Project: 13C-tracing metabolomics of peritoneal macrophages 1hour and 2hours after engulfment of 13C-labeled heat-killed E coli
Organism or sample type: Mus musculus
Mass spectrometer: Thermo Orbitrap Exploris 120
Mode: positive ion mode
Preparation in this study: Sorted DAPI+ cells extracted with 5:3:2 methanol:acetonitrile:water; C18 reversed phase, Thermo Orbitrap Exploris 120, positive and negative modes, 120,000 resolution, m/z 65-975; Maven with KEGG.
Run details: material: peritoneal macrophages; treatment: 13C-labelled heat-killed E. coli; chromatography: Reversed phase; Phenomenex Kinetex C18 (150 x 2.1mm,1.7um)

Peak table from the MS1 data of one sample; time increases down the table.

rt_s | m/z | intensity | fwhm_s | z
101 | 243.183 | 3.2e5 | 1 | 2
101 | 243.134 | 3.0e5 | 2 | 1
101 | 153.139 | 1.1e5 | 4 | -
101 | 286.176 | 1.0e5 | 1 | -
101 | 302.196 | 5.8e4 | 1 | -
101 | 256.850 | 5.3e5 | 1 | 3
101 | 771.068 | 4.3e5 | 1 | -
101 | 384.772 | 2.5e5 | 1 | 2
101 | 770.400 | 2.3e5 | 1 | 1
101 | 313.931 | 1.9e5 | 1 | -
101 | 418.238 | 1.9e5 | 1 | -
101 | 526.361 | 9.1e4 | 1 | 2
101 | 578.678 | 8.3e4 | 1 | -
101 | 925.080 | 6.6e4 | 1 | -
101 | 112.520 | 5.2e4 | 3 | -
101 | 326.207 | 5.1e4 | 3 | -
101 | 770.734 | 6.8e5 | 1 | -
101 | 660.773 | 6.6e5 | 1 | -
101 | 660.630 | 6.2e5 | 1 | -
101 | 660.916 | 5.7e5 | 1 | -
101 | 770.567 | 5.7e5 | 1 | 3
101 | 661.060 | 4.7e5 | 1 | -
101 | 346.191 | 4.2e5 | 1 | -
101 | 263.684 | 3.1e5 | 1 | 2
101 | 578.302 | 2.6e5 | 1 | -
101 | 661.203 | 2.6e5 | 1 | -
101 | 346.442 | 2.4e5 | 1 | -
101 | 578.427 | 2.3e5 | 1 | -
101 | 252.678 | 2.3e5 | 1 | -
101 | 660.487 | 2.3e5 | 1 | -
101 | 263.935 | 2.0e5 | 1 | -
101 | 461.253 | 1.7e5 | 1 | 3
101 | 661.346 | 1.7e5 | 1 | -
101 | 252.928 | 1.6e5 | 1 | -
101 | 314.181 | 1.4e5 | 1 | -
101 | 563.609 | 1.4e5 | 1 | 3
101 | 578.553 | 1.3e5 | 1 | -
101 | 351.243 | 1.3e5 | 1 | 3
101 | 300.192 | 1.3e5 | 1 | -
101 | 242.175 | 1.2e5 | 1 | -
101 | 336.568 | 1.2e5 | 1 | -
101 | 773.237 | 1.1e5 | 1 | -
101 | 924.880 | 9.1e4 | 1 | -
101 | 662.775 | 9.1e4 | 1 | -
101 | 754.231 | 8.5e4 | 1 | -
101 | 706.368 | 7.9e4 | 1 | 3
101 | 578.052 | 7.2e4 | 1 | -
101 | 773.070 | 7.0e4 | 1 | 3
101 | 663.061 | 5.8e4 | 1 | -
101 | 754.565 | 5.5e4 | 1 | -
101 | 195.123 | 5.3e4 | 1 | -
102 | 293.191 | 1.4e5 | 1 | 2
102 | 706.535 | 1.0e5 | 1 | 2
102 | 346.693 | 8.2e4 | 1 | -
102 | 566.050 | 7.1e4 | 1 | -
102 | 503.277 | 6.8e4 | 1 | -
102 | 313.122 | 6.7e4 | 1 | -
102 | 706.868 | 5.6e4 | 1 | -
102 | 229.155 | 7.4e5 | 2 | 1
102 | 499.772 | 3.8e5 | 1 | -
102 | 499.521 | 3.3e5 | 1 | 2
102 | 280.129 | 2.7e5 | 1 | -
102 | 573.817 | 2.5e5 | 1 | -
102 | 400.018 | 2.1e5 | 1 | -
102 | 253.118 | 2.1e5 | 1 | -
102 | 290.189 | 1.4e5 | 1 | -
102 | 467.252 | 1.2e5 | 1 | -
102 | 304.864 | 1.1e5 | 1 | -
102 | 400.219 | 9.4e4 | 1 | -
102 | 235.111 | 6.4e4 | 2 | -
102 | 585.140 | 6.3e4 | 2 | -
102 | 409.219 | 7.7e5 | 1 | 3
102 | 366.205 | 6.4e5 | 1 | 3
102 | 290.152 | 2.2e5 | 1 | -
102 | 613.325 | 1.3e5 | 1 | 2
102 | 294.145 | 1.1e5 | 2 | -
102 | 548.804 | 1.0e5 | 1 | -
102 | 315.204 | 7.7e4 | 1 | -
102 | 420.235 | 5.9e4 | 2 | -
103 | 223.108 | 2.9e5 | 1 | -
103 | 565.603 | 2.9e5 | 1 | 3
103 | 292.192 | 2.5e5 | 1 | -
103 | 445.243 | 2.2e5 | 1 | -
103 | 292.443 | 1.6e5 | 1 | -
103 | 239.149 | 1.0e5 | 2 | -
103 | 495.790 | 9.7e4 | 1 | -
103 | 599.114 | 9.0e4 | 1 | -
103 | 262.119 | 7.4e4 | 2 | -
103 | 318.148 | 5.4e4 | 1 | -
103 | 460.496 | 1.0e6 | 1 | 2
103 | 460.746 | 9.8e5 | 1 | -
103 | 613.659 | 7.0e5 | 1 | 3
103 | 146.118 | 4.9e5 | 1 | -
103 | 556.550 | 4.6e5 | 1 | 2
103 | 267.134 | 4.2e5 | 1 | 1
103 | 542.291 | 4.1e5 | 1 | -
103 | 441.788 | 4.1e5 | 1 | 2
103 | 216.134 | 3.5e5 | 1 | -
103 | 445.442 | 3.3e5 | 1 | -
103 | 433.833 | 3.3e5 | 1 | -
